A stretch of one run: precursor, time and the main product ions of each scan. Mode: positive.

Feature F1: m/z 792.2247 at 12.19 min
117.096,100.0%
175.136,99.5%
233.178,66.7%
438.288,80.4%
453.297,66.2%
467.312,87.2%
482.315,77.9%
511.336,96.2%
540.357,71.6%
554.377,66.5%
744.846,99.0%
745.181,87.0%
745.515,67.6%
767.508,69.6%

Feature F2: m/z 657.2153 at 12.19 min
117.095,56.6%
380.249,85.0%
389.256,60.1%
409.269,75.4%
438.289,71.4%
447.294,83.2%
467.312,63.8%
489.321,77.0%
496.331,63.3%
496.833,100.0%
525.354,81.0%
554.378,82.7%
621.414,57.3%
653.410,77.7%

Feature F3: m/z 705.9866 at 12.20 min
117.096,56.0%
175.137,41.5%
226.956,41.6%
233.178,39.2%
431.281,30.7%
526.343,32.4%
702.731,61.4%
702.978,68.9%
703.227,34.9%
703.471,100.0%
703.720,68.7%
703.977,52.2%
704.220,41.8%
704.478,43.0%

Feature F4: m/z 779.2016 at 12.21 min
117.096,7.8%
175.136,6.2%
186.127,5.5%
409.269,7.1%
438.291,6.0%
460.301,6.0%
467.314,7.3%
489.322,5.4%
489.828,5.5%
496.331,5.9%
525.352,5.1%
547.364,5.0%
759.852,8.2%
779.201,100.0%

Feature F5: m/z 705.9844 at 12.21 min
115.080,33.8%
117.095,46.5%
540.356,39.9%
577.375,36.0%
670.700,39.7%
685.459,52.1%
702.727,52.6%
702.984,70.8%
703.225,48.2%
703.472,73.3%
703.719,100.0%
703.972,64.5%
704.222,44.3%
704.462,34.5%

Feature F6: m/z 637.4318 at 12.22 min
87.050,8.2%
226.954,11.3%
389.252,5.6%
409.273,8.3%
496.332,10.9%
496.832,8.0%
505.330,6.0%
525.352,7.6%
554.369,5.5%
563.369,5.8%
583.397,7.0%
634.174,6.4%
634.432,10.2%
637.430,100.0%

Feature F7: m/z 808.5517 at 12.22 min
99.085,4.8%
117.095,6.5%
175.136,6.2%
409.265,4.4%
417.267,4.3%
438.291,4.4%
446.287,4.3%
447.296,5.9%
467.312,5.5%
475.305,5.1%
504.328,4.4%
533.352,4.7%
562.370,4.7%
808.553,100.0%

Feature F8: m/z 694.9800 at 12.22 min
117.098,20.8%
175.139,24.5%
438.291,25.6%
496.329,25.2%
681.443,20.8%
691.461,21.8%
691.730,43.4%
691.979,37.6%
692.466,68.4%
692.715,100.0%
692.966,88.4%
693.215,62.3%
693.455,23.7%
694.974,21.8%

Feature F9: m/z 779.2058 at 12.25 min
117.096,6.6%
175.137,4.8%
380.251,3.9%
409.269,5.9%
431.284,6.1%
438.289,5.9%
460.302,4.7%
467.311,3.9%
489.323,6.0%
489.827,4.1%
518.348,3.9%
759.526,4.3%
759.856,4.8%
779.204,100.0%

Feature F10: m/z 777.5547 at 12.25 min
117.098,100.0%
175.137,90.5%
233.177,67.5%
409.269,87.0%
431.285,67.3%
433.278,80.9%
438.289,80.1%
460.302,70.7%
467.313,92.3%
737.500,72.6%
759.856,82.5%
774.195,82.2%
774.532,99.2%
774.868,81.4%

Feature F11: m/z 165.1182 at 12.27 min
66.041,11.4%
83.066,4.6%
107.066,100.0%
108.069,10.3%
124.093,84.0%
125.091,5.3%
148.090,7.6%
163.104,6.5%

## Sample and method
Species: Mus musculus
Instrument: impact
Infection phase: post
Time: day 14 post-infection
Treatment: uninfected control
Latitude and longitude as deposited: 32.84 N, 117.26 W
Material: feces
Method: LC-MS C18 positive ESI, maXis Impact
Health: healthy
Extract: 50% methanol
Repository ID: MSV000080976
